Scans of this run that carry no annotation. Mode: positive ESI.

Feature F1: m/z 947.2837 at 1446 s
	276.2764;11%
	469.3187;17%
	537.3737;15%
	574.7376;12%
	708.6082;100%
	709.4018;55%
	815.6669;17%
	837.8333;13%
	839.8156;22%
	886.4900;16%
	888.6047;42%
	889.7698;21%
	902.7913;20%
	903.8214;47%
	904.4296;19%
	905.6936;17%
	908.4979;21%
	911.8839;29%
	912.8807;16%
	914.6017;11%
	918.7275;41%
	920.6661;13%
	922.7400;11%
	924.8425;14%
	926.5760;37%
	928.7010;19%
	929.7775;17%
	930.5463;20%

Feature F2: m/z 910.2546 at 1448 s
	147.0658;34%
	149.0449;58%
	207.0325;25%
	221.0844;100%
	222.0849;30%
	223.0800;39%
	225.0435;31%
	239.0952;22%
	266.9987;20%
	281.0515;49%
	282.0508;34%
	283.0481;38%
	285.0089;23%
	299.0616;26%
	301.0587;20%
	341.0179;66%
	342.0181;55%
	343.0152;79%
	344.0146;35%
	355.0699;61%
	356.0706;43%
	357.0684;77%
	358.0678;28%
	359.0327;29%
	360.0289;25%
	361.0259;35%
	402.9846;22%
	431.0877;26%

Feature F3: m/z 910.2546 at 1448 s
	222.2223;3%
	266.8779;9%
	268.0635;4%
	268.9913;8%
	281.0131;12%
	282.0638;6%
	283.0844;10%
	285.0740;3%
	340.9947;17%
	341.9480;12%
	343.0619;22%
	344.1238;7%
	345.1011;6%
	355.0638;27%
	356.0790;29%
	357.0470;50%
	358.0018;13%
	359.0557;18%
	361.0167;3%
	429.0773;47%
	430.0847;54%
	431.0770;100%
	432.0745;47%
	433.0748;34%
	505.0851;7%
	891.5514;6%
	892.4659;5%
	893.2491;10%

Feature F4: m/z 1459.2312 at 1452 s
	1147.0021;4%
	1159.9495;5%
	1161.0330;11%
	1175.0454;6%
	1233.0781;4%
	1233.9688;5%
	1234.9513;24%
	1247.3798;4%
	1248.0802;10%
	1248.9894;36%
	1262.1879;3%
	1263.1215;9%
	1321.0546;4%
	1322.0618;16%
	1323.0193;48%
	1334.8591;5%
	1336.2262;39%
	1337.0308;100%
	1351.4630;3%
	1352.5852;10%
	1353.2140;17%
	1410.1141;15%
	1411.1028;48%
	1424.5342;16%
	1425.2009;20%
	1426.3384;7%
	1427.1512;14%
	1443.2106;4%

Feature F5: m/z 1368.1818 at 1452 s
	1085.1036;2%
	1159.0895;5%
	1173.1034;5%
	1247.0292;31%
	1261.1329;1%
	1334.4540;18%
	1335.1240;100%
	1335.7859;3%
	1350.5842;1%
	1351.2587;3%

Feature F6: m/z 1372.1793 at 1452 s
	1162.3097;2%
	1163.2155;2%
	1176.1549;2%
	1177.1978;4%
	1249.2336;2%
	1250.1055;6%
	1251.0439;22%
	1265.1676;2%
	1338.5237;25%
	1339.1564;100%
	1340.0972;2%
	1355.0424;3%

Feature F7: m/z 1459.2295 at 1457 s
	1012.1283;3%
	1025.3269;3%
	1072.1144;3%
	1145.0804;3%
	1146.1259;9%
	1158.9928;6%
	1160.0724;15%
	1174.0835;5%
	1233.2120;10%
	1234.0459;22%
	1247.1062;16%
	1248.0925;37%
	1261.3710;3%
	1262.1678;5%
	1320.4371;4%
	1321.1654;24%
	1322.1029;51%
	1335.2860;33%
	1336.1548;100%
	1351.1794;8%
	1352.1218;24%
	1409.1400;23%
	1410.1223;43%
	1423.0631;14%
	1424.1696;51%
	1425.4257;8%
	1426.1954;13%
	1441.6110;5%

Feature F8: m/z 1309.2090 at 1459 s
	1027.1107;3%
	1099.0510;2%
	1100.1256;2%
	1101.1520;8%
	1114.4341;2%
	1115.1102;7%
	1187.0966;2%
	1188.3247;9%
	1189.1144;34%
	1203.0242;2%
	1276.2927;32%
	1277.1531;100%
	1278.0460;1%
	1292.4978;3%
	1293.2555;6%

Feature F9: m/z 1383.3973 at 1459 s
	295.0381;9%
	325.2246;12%
	341.1037;12%
	355.1161;75%
	356.1592;45%
	357.0963;24%
	369.2203;9%
	371.1446;15%
	429.1408;58%
	430.2556;48%
	431.1168;19%
	447.1439;9%
	503.2647;15%
	504.2080;22%
	505.1606;24%
	652.0509;12%
	800.3872;10%
	851.6804;16%
	1026.0405;10%
	1085.8856;10%
	1095.5588;16%
	1295.9434;26%
	1316.3984;13%
	1319.1051;15%
	1325.7334;8%
	1334.0251;72%
	1335.3695;100%
	1349.0630;59%

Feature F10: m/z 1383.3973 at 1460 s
	299.0101;4%
	326.0117;4%
	341.1153;9%
	341.9730;8%
	354.9827;39%
	355.9924;8%
	415.0410;5%
	429.0632;38%
	430.0894;16%
	503.1000;10%
	504.1324;12%
	504.7574;4%
	513.2440;5%
	576.7761;5%
	799.2108;4%
	874.3673;4%
	953.8684;4%
	1125.5266;4%
	1219.9618;4%
	1295.0671;13%
	1318.0278;9%
	1332.0377;4%
	1333.1346;14%
	1334.1885;100%
	1339.3707;4%
	1347.4020;13%
	1348.2554;39%
	1366.3546;8%

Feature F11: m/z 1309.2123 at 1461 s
	1012.0079;1%
	1025.0702;1%
	1026.1528;2%
	1099.1366;3%
	1100.1138;9%
	1113.1625;2%
	1114.1636;7%
	1187.1622;7%
	1188.1226;31%
	1202.1807;2%
	1276.0256;100%
	1277.0392;1%
	1291.2822;4%
	1292.1777;10%

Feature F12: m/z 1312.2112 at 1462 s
	1027.0553;2%
	1028.9877;3%
	1101.0681;3%
	1102.1022;4%
	1103.0038;11%
	1115.1182;2%
	1116.2052;3%
	1117.1704;8%
	1189.1617;5%
	1190.2194;10%
	1191.0719;39%
	1204.1246;2%
	1205.2120;2%
	1278.3372;24%
	1279.1454;100%
	1280.1584;2%
	1294.1221;4%
	1295.1766;18%

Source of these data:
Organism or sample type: Homo sapiens
Preparation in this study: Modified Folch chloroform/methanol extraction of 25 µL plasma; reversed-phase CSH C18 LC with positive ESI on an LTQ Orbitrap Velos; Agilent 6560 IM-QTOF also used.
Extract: modified Folch chloroform/methanol
Material: plasma
Method: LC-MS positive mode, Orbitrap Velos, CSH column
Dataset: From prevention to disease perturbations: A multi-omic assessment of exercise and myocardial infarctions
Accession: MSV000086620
